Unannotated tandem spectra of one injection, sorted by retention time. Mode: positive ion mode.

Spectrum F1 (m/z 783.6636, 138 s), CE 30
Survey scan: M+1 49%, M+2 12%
59.0614 [100]

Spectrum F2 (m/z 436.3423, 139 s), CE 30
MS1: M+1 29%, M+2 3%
209.1177 [100]; 149.0235 [98];
92.1013 [30]; 135.0808 [27];
59.0612 [19]; 217.9945 [16];
74.0125 [15]; 115.0580 [15];
123.8709 [14]

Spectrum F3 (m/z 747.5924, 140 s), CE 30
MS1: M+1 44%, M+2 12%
747.5908 [100]; 184.0734 [9];
59.0612 [7]; 292.8115 [6];
504.7097 [6]; 209.0214 [6];
516.5362 [6]; 85.0812 [6]

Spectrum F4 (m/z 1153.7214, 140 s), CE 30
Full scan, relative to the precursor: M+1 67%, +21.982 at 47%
264.2688 [100]; 520.5090 [12];
282.2791 [12]; 252.2685 [10];
92.1024 [7]; 502.5012 [5];
938.0161 [4]

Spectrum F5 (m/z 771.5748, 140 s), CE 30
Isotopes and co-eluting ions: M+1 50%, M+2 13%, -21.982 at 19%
413.2666 [100]; 301.1402 [23];
59.0613 [22]; 92.1047 [21];
118.8912 [16]; 674.6849 [15];
301.0121 [14]; 126.9750 [13];
333.7261 [13]

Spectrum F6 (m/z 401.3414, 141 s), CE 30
59.0612 [100]; 401.3400 [61];
92.1003 [51]; 92.1062 [42];
383.3305 [31]; 127.0739 [22];
72.0009 [20]

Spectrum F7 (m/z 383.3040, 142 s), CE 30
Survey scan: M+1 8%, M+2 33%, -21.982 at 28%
92.1015 [100]; 155.0753 [73]

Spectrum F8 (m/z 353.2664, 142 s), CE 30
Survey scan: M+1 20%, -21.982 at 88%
92.1053 [100]; 353.2660 [86];
92.0997 [81]; 157.1014 [41]

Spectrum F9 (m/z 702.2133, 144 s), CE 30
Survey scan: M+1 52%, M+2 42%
92.1008 [100]; 92.1067 [73];
439.0668 [46]; 52.0685 [35]

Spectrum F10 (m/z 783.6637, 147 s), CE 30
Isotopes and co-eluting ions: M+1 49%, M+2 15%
59.0614 [100]; 92.1051 [26];
92.0992 [19]; 319.6710 [13];
779.1566 [12]; 218.0695 [12];
382.0163 [12]; 614.4677 [12];
425.9031 [11]; 430.0423 [11];
279.7684 [11]

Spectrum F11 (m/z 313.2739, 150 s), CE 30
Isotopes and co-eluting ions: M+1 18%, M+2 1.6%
57.0709 [100]; 313.2730 [87];
71.0863 [73]; 95.0861 [52];
85.1019 [50]; 91.0549 [43];
92.1015 [42]; 83.0863 [41];
81.0706 [36]; 97.1020 [26];
57.0345 [25]; 109.1015 [18];
69.0709 [17]; 141.1750 [16];
181.7962 [14]; 107.1138 [14];
102.8497 [13]; 97.0657 [13];
76.9633 [12]; 92.1067 [12];
51.0323 [11]; 55.0554 [10]

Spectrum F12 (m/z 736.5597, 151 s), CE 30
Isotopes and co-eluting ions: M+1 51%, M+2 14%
184.0735 [100]; 92.1047 [8];
551.5049 [5]

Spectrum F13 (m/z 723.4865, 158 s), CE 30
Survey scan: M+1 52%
59.0614 [100]; 184.0735 [19];
92.1058 [13]; 92.1006 [12];
194.0118 [11]; 410.9430 [10];
356.8153 [8]

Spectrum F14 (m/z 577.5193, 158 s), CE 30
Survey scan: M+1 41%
95.0861 [100]; 69.0707 [87];
81.0707 [80]; 577.5169 [77];
71.0865 [75]; 57.0710 [71];
59.0612 [66]; 83.0862 [53];
109.1017 [53]; 92.1037 [50];
67.0552 [49]; 85.1019 [36];
97.1019 [35]; 121.1015 [34];
55.0552 [34]; 123.1168 [30];
135.1172 [19]; 265.2540 [17];
523.8067 [16]; 239.8653 [16];
262.1331 [14]; 144.8324 [14];
85.9907 [14]; 160.0846 [13];
74.9982 [13]; 51.9550 [11]

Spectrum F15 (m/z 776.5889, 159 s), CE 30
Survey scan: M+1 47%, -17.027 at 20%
184.0735 [100]; 591.5306 [11];
86.0970 [5]; 92.1008 [5]

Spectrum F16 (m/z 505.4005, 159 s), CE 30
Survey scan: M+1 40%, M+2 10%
59.0613 [100]; 193.5043 [7];
418.2210 [7]; 255.3632 [7];
190.4407 [6]; 151.6682 [6];
101.1726 [6]; 51.0888 [6];
167.7300 [6]

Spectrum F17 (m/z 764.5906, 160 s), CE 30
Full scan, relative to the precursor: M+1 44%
184.0735 [100]; 86.0972 [4]

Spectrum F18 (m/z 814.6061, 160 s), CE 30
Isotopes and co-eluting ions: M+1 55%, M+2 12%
184.0734 [100]; 629.5474 [8];
86.0972 [6]

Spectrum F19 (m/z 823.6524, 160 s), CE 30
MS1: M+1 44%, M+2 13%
184.0734 [100]; 86.0971 [5]

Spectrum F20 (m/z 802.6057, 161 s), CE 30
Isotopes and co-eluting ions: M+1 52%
184.0735 [100]; 92.1020 [12];
219.1745 [8]; 86.0970 [7]

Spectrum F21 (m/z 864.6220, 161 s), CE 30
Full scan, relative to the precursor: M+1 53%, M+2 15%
184.0734 [100]; 92.1006 [13];
86.0972 [6]; 92.1068 [5]

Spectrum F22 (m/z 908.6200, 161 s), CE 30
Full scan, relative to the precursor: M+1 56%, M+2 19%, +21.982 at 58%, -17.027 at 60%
92.1021 [100]; 631.5615 [70];
95.0863 [24]; 519.4662 [15];
188.9140 [14]

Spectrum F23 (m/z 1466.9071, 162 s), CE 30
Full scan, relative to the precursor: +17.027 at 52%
184.0736 [100]; 204.0871 [98];
264.2687 [79]; 186.0767 [54];
905.2336 [33]; 522.7158 [27];
186.0930 [26]; 245.7863 [25]

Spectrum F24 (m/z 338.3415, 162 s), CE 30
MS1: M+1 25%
338.3401 [100]; 97.1017 [100];
57.0709 [88]; 109.1016 [85];
113.0206 [82]; 83.0861 [81];
69.0708 [78]; 78.0213 [65]

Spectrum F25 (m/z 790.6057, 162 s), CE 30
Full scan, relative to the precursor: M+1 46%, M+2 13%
184.0734 [100]; 605.5508 [6];
86.0971 [5]

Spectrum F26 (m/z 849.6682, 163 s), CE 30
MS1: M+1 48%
184.0734 [100]; 86.0972 [5]

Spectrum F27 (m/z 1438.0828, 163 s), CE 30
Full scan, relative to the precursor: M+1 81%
184.0734 [100]; 124.9998 [5]

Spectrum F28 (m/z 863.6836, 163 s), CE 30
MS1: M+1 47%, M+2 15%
184.0734 [100]; 92.1047 [8]

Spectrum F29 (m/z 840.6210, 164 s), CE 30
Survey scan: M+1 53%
184.0735 [100]; 86.0970 [6]

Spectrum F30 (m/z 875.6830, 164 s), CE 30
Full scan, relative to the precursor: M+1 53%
184.0735 [100]; 92.1012 [6];
86.0969 [5]

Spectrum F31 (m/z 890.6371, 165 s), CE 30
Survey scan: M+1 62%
184.0735 [100]; 86.0971 [6]

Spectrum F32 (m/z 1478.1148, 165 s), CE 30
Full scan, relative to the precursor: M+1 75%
184.0734 [100]; 1020.2151 [8];
1246.1599 [6]; 1348.1871 [6];
370.2267 [6]

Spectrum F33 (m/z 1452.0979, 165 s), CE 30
184.0733 [100]; 1088.3800 [12];
615.1908 [11]; 106.9757 [11];
647.2948 [10]; 124.9156 [9]

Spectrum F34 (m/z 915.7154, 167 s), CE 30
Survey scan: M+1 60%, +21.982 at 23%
184.0736 [100]; 92.1057 [21];
92.0994 [12]; 475.1389 [9];
64.9328 [5]

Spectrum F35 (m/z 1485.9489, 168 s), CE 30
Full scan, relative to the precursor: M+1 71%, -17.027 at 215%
184.0739 [100]; 204.0868 [90];
264.2681 [72]; 186.0767 [48];
1109.5687 [29]; 330.0167 [28];
394.0626 [26]; 227.0444 [25]

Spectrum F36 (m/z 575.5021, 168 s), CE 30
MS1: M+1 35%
92.1040 [100]; 81.0708 [88];
59.0612 [67]; 412.1709 [53];
327.8515 [53]; 69.0705 [52];
452.7740 [48]; 98.1259 [48];
57.0709 [41]; 57.9528 [37]

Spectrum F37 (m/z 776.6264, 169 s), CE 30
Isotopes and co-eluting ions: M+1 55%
184.0734 [100]; 86.0970 [6];
92.1058 [6]

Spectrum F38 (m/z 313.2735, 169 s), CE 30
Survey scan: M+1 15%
313.2728 [100]; 57.0708 [95];
95.0865 [70]; 83.0863 [66];
57.0342 [50]; 81.0708 [47];
79.9158 [45]; 91.0553 [38]

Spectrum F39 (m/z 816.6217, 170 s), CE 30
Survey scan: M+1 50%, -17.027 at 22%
184.0734 [100]; 92.1021 [9];
86.0972 [5]

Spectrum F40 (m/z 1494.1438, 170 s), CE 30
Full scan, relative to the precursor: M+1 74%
184.0735 [100]; 125.0000 [4]

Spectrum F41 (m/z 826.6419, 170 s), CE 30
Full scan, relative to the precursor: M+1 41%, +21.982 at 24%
184.0735 [100]; 92.1022 [11];
327.7677 [10]; 768.4052 [10];
57.9649 [7]

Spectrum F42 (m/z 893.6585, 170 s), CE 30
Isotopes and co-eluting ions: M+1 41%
184.0734 [100]; 185.0762 [14];
757.3062 [12]; 524.1897 [11];
355.8908 [10]; 538.5936 [10];
486.6777 [9]; 99.8964 [9]

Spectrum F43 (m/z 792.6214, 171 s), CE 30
184.0735 [100]; 651.5378 [7];
86.0972 [7]

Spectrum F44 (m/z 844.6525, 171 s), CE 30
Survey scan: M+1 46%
184.0735 [100]; 86.0971 [6]

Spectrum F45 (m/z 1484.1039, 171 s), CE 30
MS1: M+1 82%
184.0734 [100]

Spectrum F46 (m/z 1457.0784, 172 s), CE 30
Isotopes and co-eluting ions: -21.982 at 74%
184.0735 [100]; 1002.0400 [28];
539.2704 [26]; 334.3129 [26];
621.9466 [26]; 174.1557 [25];
307.2658 [24]; 345.2098 [24];
311.0557 [23]

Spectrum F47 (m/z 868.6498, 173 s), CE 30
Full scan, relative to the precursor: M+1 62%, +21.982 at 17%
184.0735 [100]; 92.1046 [16];
86.0970 [8]; 92.0983 [5]

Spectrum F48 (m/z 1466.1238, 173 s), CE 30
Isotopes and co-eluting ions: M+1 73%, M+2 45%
184.0736 [100]; 1129.4948 [12];
671.3906 [12]; 626.1656 [12];
850.5541 [12]; 125.0003 [12]

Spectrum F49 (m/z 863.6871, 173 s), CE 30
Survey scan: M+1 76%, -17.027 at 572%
184.0735 [100]; 92.1023 [14];
86.0971 [7]; 185.0762 [6];
147.0547 [4]

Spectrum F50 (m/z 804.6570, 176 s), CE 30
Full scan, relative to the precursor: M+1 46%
184.0735 [100]; 86.0972 [4]

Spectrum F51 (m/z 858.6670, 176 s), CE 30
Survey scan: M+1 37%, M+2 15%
184.0735 [100]; 205.1525 [8];
95.1841 [7]; 263.9847 [7];
92.4910 [7]; 60.2651 [7];
71.4993 [6]; 75.7829 [6]

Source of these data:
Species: Homo sapiens
Instrument: Thermo Q Exactive Orbitrap
Sample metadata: strain: A375; extract: methanol; method: positive ion mode, C18 reversed phase; material: melanoma cells; chromatography: Reversed phase; Phenomenex Kinetex C18 (30 x 2.1mm,1.7 um)
Data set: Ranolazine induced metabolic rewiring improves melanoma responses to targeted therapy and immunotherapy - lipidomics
